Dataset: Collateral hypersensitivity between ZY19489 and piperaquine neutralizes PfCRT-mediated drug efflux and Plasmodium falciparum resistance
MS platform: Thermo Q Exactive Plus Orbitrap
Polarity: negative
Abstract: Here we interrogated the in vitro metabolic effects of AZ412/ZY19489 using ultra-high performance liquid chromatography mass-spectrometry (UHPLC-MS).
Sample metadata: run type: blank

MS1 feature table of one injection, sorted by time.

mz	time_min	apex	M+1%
252.197	18.54	3.4e5	17
367.297	18.54	2.7e5	23
481.310	18.54	2.3e5	32
358.278	18.54	1.9e5	-
362.198	18.54	1.7e5	-
327.266	18.54	1.6e5	-
495.418	18.54	1.4e5	28
293.140	18.54	1.2e5	-
320.151	18.54	1.1e5	-
312.146	18.54	1.1e5	-
333.196	18.54	8.6e4	-
354.157	18.54	8.2e4	-
352.250	18.54	7.9e4	-
324.255	18.54	7.8e4	-
314.179	18.54	7.0e4	-
388.266	18.54	6.7e4	-
368.172	18.54	6.1e4	-
298.222	18.54	5.6e4	-
480.314	18.54	5.6e4	-
455.278	18.54	5.6e4	-
286.203	18.55	2.1e5	-
301.214	18.55	1.8e5	-
348.182	18.55	1.8e5	-
468.309	18.55	1.7e5	-
285.182	18.55	1.6e5	-
340.286	18.55	1.6e5	26
307.240	18.55	1.4e5	-
342.266	18.55	1.2e5	-
336.255	18.55	7.6e4	-
311.271	18.55	7.3e4	-
506.361	18.55	6.8e4	-
325.178	18.55	6.6e4	-
269.089	18.55	6.3e4	-
304.177	18.56	3.1e5	17
251.166	18.56	9.9e4	-
471.381	18.56	6.7e4	-
451.319	18.57	1.8e5	-
536.371	18.57	1.3e5	33
452.314	18.57	1.1e5	-
436.319	18.57	1.0e5	-
313.178	18.57	8.8e4	-
314.271	18.57	7.3e4	-
490.366	18.57	6.1e4	-
287.162	18.57	5.8e4	-
293.188	18.58	1.9e5	-
348.219	18.58	1.5e5	-
257.140	18.58	9.9e4	-
400.308	18.58	7.8e4	-
511.317	18.58	6.6e4	-
354.266	18.59	3.6e5	22
251.177	18.59	2.8e5	16
344.167	18.59	2.4e5	13
343.171	18.59	1.7e5	-
314.162	18.59	1.5e5	-
520.376	18.59	1.5e5	36
535.318	18.59	1.2e5	-
386.178	18.59	1.0e5	-
345.196	18.59	1.0e5	-
534.322	18.59	8.8e4	-
342.302	18.59	7.6e4	-
297.959	18.59	6.8e4	-
281.140	18.60	1.8e5	-
292.155	18.60	1.2e5	-
385.182	18.60	1.1e5	-
337.250	18.60	8.4e4	-
388.174	18.60	8.1e4	-
387.178	18.60	7.4e4	-
411.324	18.60	7.1e4	-
277.156	18.60	5.8e4	-
421.308	18.61	3.8e5	26
465.334	18.61	6.6e4	-
298.167	18.63	3.8e5	18
439.318	18.63	2.2e5	24
296.223	18.63	1.0e5	-
352.177	18.64	4.5e5	16
267.208	18.64	3.0e5	17
438.287	18.64	2.3e5	29
372.251	18.64	1.9e5	-
381.276	18.64	1.9e5	25
312.230	18.64	1.7e5	-
439.355	18.64	1.7e5	28
276.160	18.64	1.5e5	-
324.146	18.64	1.1e5	-
475.355	18.64	1.0e5	-
475.280	18.64	9.7e4	-
273.135	18.64	5.8e4	-
453.298	18.65	4.6e5	28
333.154	18.65	2.8e5	-
368.317	18.65	1.7e5	26
454.282	18.65	1.3e5	-
456.297	18.65	1.1e5	-
440.302	18.65	9.8e4	-
346.200	18.65	7.9e4	-
261.197	18.65	6.2e4	-
335.170	18.66	4.1e5	-
296.151	18.66	2.8e5	15
454.329	18.66	2.4e5	31
334.173	18.66	2.1e5	-
334.185	18.66	1.8e5	-
326.215	18.66	1.7e5	-
